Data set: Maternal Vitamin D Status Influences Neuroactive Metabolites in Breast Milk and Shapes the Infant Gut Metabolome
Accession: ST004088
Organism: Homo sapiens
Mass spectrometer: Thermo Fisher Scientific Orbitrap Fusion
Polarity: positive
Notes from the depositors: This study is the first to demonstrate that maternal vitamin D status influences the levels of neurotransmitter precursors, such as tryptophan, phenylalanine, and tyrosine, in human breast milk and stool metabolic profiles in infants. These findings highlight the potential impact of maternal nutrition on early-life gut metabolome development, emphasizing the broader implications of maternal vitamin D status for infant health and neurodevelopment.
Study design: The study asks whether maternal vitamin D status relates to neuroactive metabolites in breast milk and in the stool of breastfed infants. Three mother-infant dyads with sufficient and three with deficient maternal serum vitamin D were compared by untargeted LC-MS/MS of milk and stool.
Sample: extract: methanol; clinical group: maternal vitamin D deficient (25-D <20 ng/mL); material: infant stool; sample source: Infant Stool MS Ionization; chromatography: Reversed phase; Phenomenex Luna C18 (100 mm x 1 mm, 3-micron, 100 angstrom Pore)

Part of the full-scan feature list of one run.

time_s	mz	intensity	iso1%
88	364.0037	2.8e4	-
88	272.1422	1.3e5	-
88	220.5719	5.0e4	-
88	209.0639	4.5e4	-
88	354.9475	4.2e4	-
88	346.9083	3.9e4	-
88	250.0235	3.9e4	-
88	258.9778	3.9e4	-
88	287.0574	3.4e4	-
88	201.0574	3.3e4	-
88	129.1386	3.2e4	-
88	203.1026	2.8e4	-
88	219.0320	2.7e4	-
89	262.5480	1.0e5	33
89	174.0599	9.7e4	-
89	255.0598	4.8e4	-
89	255.5580	4.6e4	-
89	327.5268	3.8e4	41
89	235.1652	3.8e4	-
89	270.5368	3.8e4	-
90	166.0712	1.2e5	-
90	200.0586	7.8e4	34
90	347.1122	6.7e4	-
90	310.0369	4.9e4	-
90	251.0400	3.9e4	-
90	204.5244	3.3e4	-
90	307.0137	3.0e4	-
90	208.0474	6.0e4	-
90	234.0460	3.1e4	-
90	196.5356	2.8e4	-
91	461.0924	6.1e4	-
91	131.1292	4.3e4	-
91	217.0495	4.0e4	-
91	252.5842	3.5e4	-
91	350.8850	7.9e4	27
91	282.9013	6.5e4	-
91	202.1914	6.0e4	-
91	266.9237	5.2e4	-
91	339.1237	3.5e4	-
91	299.0399	3.0e4	-
